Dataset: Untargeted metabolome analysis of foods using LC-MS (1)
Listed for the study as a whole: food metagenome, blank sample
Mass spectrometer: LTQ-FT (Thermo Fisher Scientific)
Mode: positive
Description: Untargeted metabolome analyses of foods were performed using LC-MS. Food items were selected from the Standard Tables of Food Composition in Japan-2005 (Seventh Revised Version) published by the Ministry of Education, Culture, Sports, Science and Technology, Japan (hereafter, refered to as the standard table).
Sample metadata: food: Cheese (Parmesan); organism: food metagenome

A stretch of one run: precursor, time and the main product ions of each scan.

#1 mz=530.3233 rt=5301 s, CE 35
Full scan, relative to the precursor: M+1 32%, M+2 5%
389.4369[66],
469.2510[9],
487.2956[5],
512.2744[100]

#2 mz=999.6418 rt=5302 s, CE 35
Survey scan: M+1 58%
498.8697[52],
636.6481[23],
938.5150[83],
980.7219[55],
981.7795[100]

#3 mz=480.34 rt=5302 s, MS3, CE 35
339.4244[60],
419.2146[7],
462.2325[100]

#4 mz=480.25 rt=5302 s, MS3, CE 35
339.3153[42],
462.3581[100]

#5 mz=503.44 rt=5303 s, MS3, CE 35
181.0699[8],
264.4572[23],
290.3522[5],
443.3267[10],
444.3313[100]

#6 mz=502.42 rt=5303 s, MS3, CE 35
162.7349[4],
264.3342[24],
443.3598[100],
444.3725[37]

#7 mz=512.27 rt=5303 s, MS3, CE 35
191.2001[4],
227.2739[5],
297.3236[17],
315.4001[30],
316.9868[5],
348.1239[5],
358.5451[4],
359.3853[5],
373.2516[4],
469.3137[100],
495.9023[5]

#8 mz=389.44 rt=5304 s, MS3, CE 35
115.4505[29],
128.9546[13],
133.0149[34],
147.2699[9],
149.0486[14],
163.0947[13],
171.1943[29],
173.0073[68],
175.4291[100],
178.7585[13],
183.2592[12],
185.0730[10],
199.0808[43],
211.3705[18],
215.2460[17],
217.1727[12],
223.0522[81],
225.2162[74],
229.2089[84],
241.1365[76],
253.0761[36],
273.4764[14],
283.4798[29],
295.4166[18],
297.5048[43],
315.1984[67],
325.6293[50],
371.3217[23]

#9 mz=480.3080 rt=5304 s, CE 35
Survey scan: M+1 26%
339.3484[47],
419.2159[6],
462.2264[100]

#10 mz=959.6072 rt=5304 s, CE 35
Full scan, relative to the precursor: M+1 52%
339.3798[23],
462.2844[11],
480.2827[100]

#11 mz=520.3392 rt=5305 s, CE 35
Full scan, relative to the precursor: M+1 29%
184.0413[15],
502.4238[100]

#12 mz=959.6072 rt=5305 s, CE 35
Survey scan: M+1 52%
463.2906[14],
480.2915[100],
481.1869[48],
797.4500[4]

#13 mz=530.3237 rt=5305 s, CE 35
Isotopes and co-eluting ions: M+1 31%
217.0978[5],
315.2482[7],
389.3137[61],
469.3914[16],
487.4291[7],
512.2053[100]

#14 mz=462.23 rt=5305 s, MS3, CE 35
154.8287[7],
265.2766[25],
279.0963[4],
308.4046[14],
419.2140[100],
444.4903[8]

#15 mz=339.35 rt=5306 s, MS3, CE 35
96.9682[10],
106.8612[4],
109.0174[25],
110.6942[6],
112.7644[7],
120.2856[5],
121.0577[14],
130.8824[5],
135.1273[55],
139.1151[10],
149.0308[29],
153.1542[15],
161.1909[7],
163.1280[12],
165.2334[6],
173.2128[12],
177.2025[22],
195.1822[7],
223.4020[6],
247.3341[54],
261.2980[4],
265.3455[100]

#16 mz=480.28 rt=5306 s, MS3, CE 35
230.4774[7],
308.6615[6],
335.4345[7],
339.3727[38],
363.3658[6],
419.1917[8],
462.3377[100]

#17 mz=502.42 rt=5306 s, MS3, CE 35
162.8831[5],
264.3252[5],
307.4056[5],
443.3878[100]

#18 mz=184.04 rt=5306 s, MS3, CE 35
84.0825[4],
85.8420[100],
86.9273[7],
95.3601[16],
124.8315[47],
159.8594[14]

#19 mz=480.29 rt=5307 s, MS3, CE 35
269.9698[21],
314.3763[100],
339.5078[98],
415.0667[29],
462.2274[87]

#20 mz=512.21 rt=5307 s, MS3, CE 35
255.3982[4],
297.3746[27],
315.2811[39],
358.3264[18],
359.5162[4],
399.4611[4],
469.3721[100]

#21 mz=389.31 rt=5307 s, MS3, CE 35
119.0811[42],
121.0349[43],
128.8232[24],
131.0341[35],
143.1909[47],
147.4324[13],
159.0009[40],
170.9800[23],
173.0499[86],
175.2111[57],
185.2374[89],
189.1623[23],
193.1750[58],
195.9098[100],
201.2114[44],
203.3331[46],
215.3798[73],
224.9928[39],
227.4299[17],
235.3057[80],
239.2044[27],
243.4721[30],
259.3116[39],
269.0864[76],
297.3454[59],
333.5576[16],
353.1769[21],
371.3606[91]

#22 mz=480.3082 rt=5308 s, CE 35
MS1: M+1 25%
339.4005[58],
419.2189[6],
462.2398[100]

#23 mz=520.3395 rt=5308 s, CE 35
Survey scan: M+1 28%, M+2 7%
184.0505[16],
264.3243[5],
502.4362[100]

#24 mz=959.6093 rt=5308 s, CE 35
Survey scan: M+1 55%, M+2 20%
301.8903[16],
340.2796[8],
462.2720[30],
463.3707[43],
480.2662[100],
481.1282[52],
703.6734[4],
942.2138[13]

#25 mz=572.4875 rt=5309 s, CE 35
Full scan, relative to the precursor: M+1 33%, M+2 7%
299.3711[22],
327.2210[61],
355.3821[18],
383.3970[32],
411.3345[27],
439.4590[100],
555.4267[20]

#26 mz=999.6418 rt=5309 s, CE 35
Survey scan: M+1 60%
367.7794[71],
442.9783[54],
769.6869[87],
789.4386[21],
920.3989[26],
938.4613[100],
961.8164[83]

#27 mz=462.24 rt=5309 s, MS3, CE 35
265.1776[14],
308.4967[20],
419.2470[100],
444.2163[11]

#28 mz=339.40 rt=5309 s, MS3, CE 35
107.0787[9],
109.1135[15],
110.9043[15],
121.0615[36],
123.0646[18],
135.1687[28],
139.0790[7],
149.1018[25],
151.0306[17],
159.1942[9],
161.1519[5],
162.9858[22],
165.0531[11],
176.9944[6],
191.0603[8],
195.1648[5],
205.1943[13],
209.2668[7],
245.5001[6],
247.2917[44],
265.3528[100],
321.4707[11]

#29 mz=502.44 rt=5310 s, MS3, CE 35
307.4415[5],
443.3239[100]

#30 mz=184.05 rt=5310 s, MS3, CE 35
59.8733[10],
85.9608[100],
104.0646[14],
124.9440[35],
166.0741[14]

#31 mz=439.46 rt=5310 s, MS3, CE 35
155.0949[70],
183.0017[100],
198.1021[10],
211.1798[83],
238.8851[13]

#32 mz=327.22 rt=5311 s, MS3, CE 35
98.9873[31],
109.1277[6],
127.0972[9],
137.1484[8],
154.8870[100],
211.2439[5],
229.0732[9]

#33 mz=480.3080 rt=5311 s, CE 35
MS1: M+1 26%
339.3828[54],
419.0898[7],
462.3161[100]

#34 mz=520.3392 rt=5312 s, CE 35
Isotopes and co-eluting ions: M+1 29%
184.0624[17],
502.4657[100]

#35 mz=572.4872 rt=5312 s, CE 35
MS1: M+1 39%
299.2310[18],
327.3306[59],
383.4042[34],
411.3970[21],
439.3791[100],
555.4282[17]

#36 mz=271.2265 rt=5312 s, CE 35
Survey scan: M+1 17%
253.1212[100]

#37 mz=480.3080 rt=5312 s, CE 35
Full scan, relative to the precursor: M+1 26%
184.0953[9],
339.3481[6],
340.3189[17],
341.3556[20],
463.2449[20],
464.3373[100]

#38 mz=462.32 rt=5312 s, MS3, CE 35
154.9169[5],
265.3204[19],
308.3264[12],
419.1519[100],
444.3589[11]

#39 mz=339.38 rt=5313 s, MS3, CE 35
104.9890[6],
106.9959[28],
109.0423[5],
110.9454[26],
121.0800[33],
135.0980[49],
136.9673[18],
139.1168[19],
147.1991[10],
149.0596[29],
151.0639[17],
162.9794[12],
165.2478[27],
173.0113[7],
175.1917[6],
177.0118[18],
181.1134[12],
187.0794[8],
190.9790[8],
209.2592[8],
223.1849[11],
227.6042[13],
247.2707[90],
265.2541[100],
283.2557[6],
321.0344[20],
321.6945[4]

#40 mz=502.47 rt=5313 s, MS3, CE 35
443.3063[100]
